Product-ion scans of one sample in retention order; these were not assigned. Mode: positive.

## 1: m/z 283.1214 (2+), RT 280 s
# m/z,intensidade [%]
67.278,5
69.695,5
73.671,6
76.030,6
126.546,5
134.897,6
159.562,5
186.397,6
223.064,57
225.043,100
238.440,7
255.864,5

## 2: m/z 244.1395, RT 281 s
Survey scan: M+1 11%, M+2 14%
# m/z,intensidade [%]
59.980,4
101.009,9
119.019,100
124.025,4
137.030,74
142.035,60
160.046,26
161.040,5
161.066,67
179.076,54

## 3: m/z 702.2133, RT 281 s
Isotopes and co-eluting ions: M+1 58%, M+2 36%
# m/z,intensidade [%]
65.886,68
184.038,85
246.139,91
271.175,93
334.855,100

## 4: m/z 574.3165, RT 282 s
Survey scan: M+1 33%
# m/z,intensidade [%]
82.182,100
90.935,84
92.158,94
124.641,91
285.560,89
357.331,91

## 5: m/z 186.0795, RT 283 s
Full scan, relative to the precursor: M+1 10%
# m/z,intensidade [%]
121.017,100
139.027,84
139.150,25
144.032,30

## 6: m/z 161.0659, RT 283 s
# m/z,intensidade [%]
58.452,73
69.835,71
97.219,76
118.968,100

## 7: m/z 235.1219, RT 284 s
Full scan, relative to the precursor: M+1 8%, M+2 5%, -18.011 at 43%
# m/z,intensidade [%]
118.123,100
180.063,62
205.807,57
231.908,71

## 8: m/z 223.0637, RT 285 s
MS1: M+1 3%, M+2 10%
# m/z,intensidade [%]
92.158,28
95.588,21
109.705,22
185.218,21
223.064,100

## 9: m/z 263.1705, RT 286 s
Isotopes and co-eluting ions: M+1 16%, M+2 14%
# m/z,intensidade [%]
101.009,9
101.950,3
119.019,100
132.138,2
137.029,65
137.971,2
143.056,3
160.046,2
161.042,9
161.066,88
179.053,6
179.076,78
203.113,4
221.123,2

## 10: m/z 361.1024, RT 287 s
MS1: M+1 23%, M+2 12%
# m/z,intensidade [%]
109.955,9
111.857,9
258.999,31
277.008,100
277.041,14
277.969,8
295.979,20

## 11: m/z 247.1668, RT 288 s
# m/z,intensidade [%]
68.996,5
77.887,4
104.993,44
121.017,6
124.087,100
139.027,10
140.004,12
145.010,9
182.051,12
205.004,8
205.988,27

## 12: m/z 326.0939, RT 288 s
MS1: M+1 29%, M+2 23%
# m/z,intensidade [%]
65.122,26
72.928,23
92.157,39
139.045,28
143.563,28
261.031,100

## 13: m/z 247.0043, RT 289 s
# m/z,intensidade [%]
52.027,6
104.993,35
121.016,8
124.087,100
140.005,7
163.021,8
205.004,11
205.988,23
244.249,7

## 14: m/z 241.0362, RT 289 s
# m/z,intensidade [%]
98.976,59
116.986,81
134.996,94
135.033,21
153.007,31
153.895,13
153.968,12
158.012,46
158.973,21
176.023,18
176.983,100
177.043,16
223.063,24
225.043,78

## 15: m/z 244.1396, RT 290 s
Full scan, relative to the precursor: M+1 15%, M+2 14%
# m/z,intensidade [%]
101.009,8
117.093,5
119.019,100
137.029,81
142.035,77
160.046,41
161.066,91
179.076,99
184.082,9

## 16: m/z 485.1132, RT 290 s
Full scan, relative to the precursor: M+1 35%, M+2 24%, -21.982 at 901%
# m/z,intensidade [%]
132.889,70
314.918,86
400.004,66
408.402,64
485.109,100

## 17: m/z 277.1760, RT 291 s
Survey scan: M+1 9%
# m/z,intensidade [%]
100.076,72
130.086,78
174.113,100
181.829,50
277.174,81

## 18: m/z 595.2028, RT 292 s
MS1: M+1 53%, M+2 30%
# m/z,intensidade [%]
59.061,100
251.178,33
265.084,41
342.699,36

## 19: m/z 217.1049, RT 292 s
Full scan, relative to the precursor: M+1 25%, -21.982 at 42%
# m/z,intensidade [%]
69.636,12
74.280,19
74.401,12
92.156,16
197.532,13
217.105,100

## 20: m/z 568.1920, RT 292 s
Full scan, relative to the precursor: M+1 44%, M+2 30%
# m/z,intensidade [%]
90.128,81
133.944,95
194.036,90
210.787,84
341.014,98
511.714,100

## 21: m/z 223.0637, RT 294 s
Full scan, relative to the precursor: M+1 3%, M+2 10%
# m/z,intensidade [%]
81.297,11
92.483,14
93.310,12
128.534,13
207.033,12
223.064,100

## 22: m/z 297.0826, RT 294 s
# m/z,intensidade [%]
73.048,9
91.058,22
225.042,13
256.264,21
266.998,23
281.051,24
283.030,100

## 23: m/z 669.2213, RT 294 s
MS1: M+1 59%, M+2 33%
# m/z,intensidade [%]
59.061,100
67.044,44
212.164,53
236.925,56
348.838,63
388.395,50

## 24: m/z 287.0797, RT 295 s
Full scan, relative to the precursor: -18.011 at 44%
# m/z,intensidade [%]
63.952,44
128.953,70
131.948,60
180.800,58
212.843,60
225.927,61
227.023,100
229.003,67

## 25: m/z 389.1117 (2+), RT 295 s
# m/z,intensidade [%]
85.786,80
118.761,78
168.193,83
225.044,100
239.282,85
292.581,83
359.384,87

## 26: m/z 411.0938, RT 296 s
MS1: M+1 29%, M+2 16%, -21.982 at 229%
# m/z,intensidade [%]
65.014,84
68.895,68
88.747,77
100.407,78
102.748,82
137.340,75
252.361,100

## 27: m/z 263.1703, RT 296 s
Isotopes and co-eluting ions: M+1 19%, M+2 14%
# m/z,intensidade [%]
119.019,90
137.030,67
137.932,19
139.150,20
161.066,100
179.077,93
185.041,19
197.204,17

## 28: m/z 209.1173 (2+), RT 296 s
# m/z,intensidade [%]
62.011,3
92.156,6
92.162,4
128.953,3
135.080,41
149.024,18
149.045,11
154.236,3
167.055,100
169.035,3
172.836,3
175.665,3
184.210,3
186.014,3

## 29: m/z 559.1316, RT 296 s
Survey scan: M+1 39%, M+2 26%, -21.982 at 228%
# m/z,intensidade [%]
71.165,70
75.338,72
97.809,74
101.626,80
153.615,82
213.528,91
450.953,88
484.624,100

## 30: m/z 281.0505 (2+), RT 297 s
# m/z,intensidade [%]
54.959,10
59.575,10
60.114,11
86.416,10
92.158,22
103.876,12
112.367,10
113.224,12
137.251,11
137.984,11
144.790,13
154.709,12
283.030,29
299.061,100

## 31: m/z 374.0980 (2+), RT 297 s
# m/z,intensidade [%]
51.260,46
51.583,35
54.919,39
55.902,46
64.182,39
69.543,42
72.601,46
76.830,43
91.058,100
92.157,59
168.227,49
181.659,46
288.008,63
288.218,54

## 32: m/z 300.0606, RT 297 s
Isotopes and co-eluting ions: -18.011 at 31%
# m/z,intensidade [%]
59.887,28
90.477,35
97.702,39
108.697,43
153.187,34
300.063,100

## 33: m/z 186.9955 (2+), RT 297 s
# m/z,intensidade [%]
52.335,25
53.353,20
54.564,18
59.966,21
62.659,19
64.003,21
80.436,21
83.780,20
104.993,100
131.357,22
136.639,24

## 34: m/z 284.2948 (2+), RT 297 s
# m/z,intensidade [%]
64.597,16
72.972,16
75.100,19
92.158,33
99.266,16
123.816,17
152.846,16
224.065,39
226.043,100
237.944,17
239.973,18
240.001,17
284.296,44
293.764,19

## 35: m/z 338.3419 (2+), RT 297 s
# m/z,intensidade [%]
50.494,6
70.592,6
71.448,7
73.458,6
74.407,6
90.949,7
125.715,6
139.887,8
174.270,7
299.061,100

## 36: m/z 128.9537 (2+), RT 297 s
# m/z,intensidade [%]
50.832,3
55.326,3
62.983,22
64.854,3
65.595,3
68.225,3
86.061,12
86.097,36
87.093,3
88.112,4
111.100,6
116.896,3
128.954,100

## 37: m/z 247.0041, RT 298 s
# m/z,intensidade [%]
71.910,14
76.077,17
104.993,33
124.087,100
242.081,17

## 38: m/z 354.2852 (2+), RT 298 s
# m/z,intensidade [%]
50.872,24
56.211,24
63.645,31
68.764,25
90.982,26
92.159,54
98.763,24
103.076,100
128.953,36
182.009,29
243.335,30
262.099,27

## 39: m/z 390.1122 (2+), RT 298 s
# m/z,intensidade [%]
60.133,77
72.082,87
165.886,92
224.890,98
256.096,100

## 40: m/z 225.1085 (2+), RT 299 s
# m/z,intensidade [%]
68.343,11
69.071,10
92.158,31
101.009,13
114.091,12
119.020,72
137.029,53
139.643,11
142.035,100
160.046,42
161.066,28
179.076,48
207.149,14
227.040,72

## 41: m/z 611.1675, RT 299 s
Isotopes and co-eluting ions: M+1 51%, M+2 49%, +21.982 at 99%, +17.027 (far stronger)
# m/z,intensidade [%]
137.971,85
145.966,82
234.808,97
305.216,100

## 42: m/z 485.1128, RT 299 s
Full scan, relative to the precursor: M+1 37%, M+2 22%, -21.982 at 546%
# m/z,intensidade [%]
66.153,72
66.366,86
67.164,80
92.158,95
97.611,89
104.308,94
123.778,89
135.171,87
247.164,100
269.924,98
288.427,99

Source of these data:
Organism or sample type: Homo sapiens
MS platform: Thermo Scientific Q Exactive Orbitrap
Run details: material: cerebrospinal fluid; treatment: intracerebroventricular transplantation of allogeneic neural stem cells; method: lipidomics positive mode; clinical group: secondary progressive multiple sclerosis; time: 12 months after transplantation; time group: FU12
Project: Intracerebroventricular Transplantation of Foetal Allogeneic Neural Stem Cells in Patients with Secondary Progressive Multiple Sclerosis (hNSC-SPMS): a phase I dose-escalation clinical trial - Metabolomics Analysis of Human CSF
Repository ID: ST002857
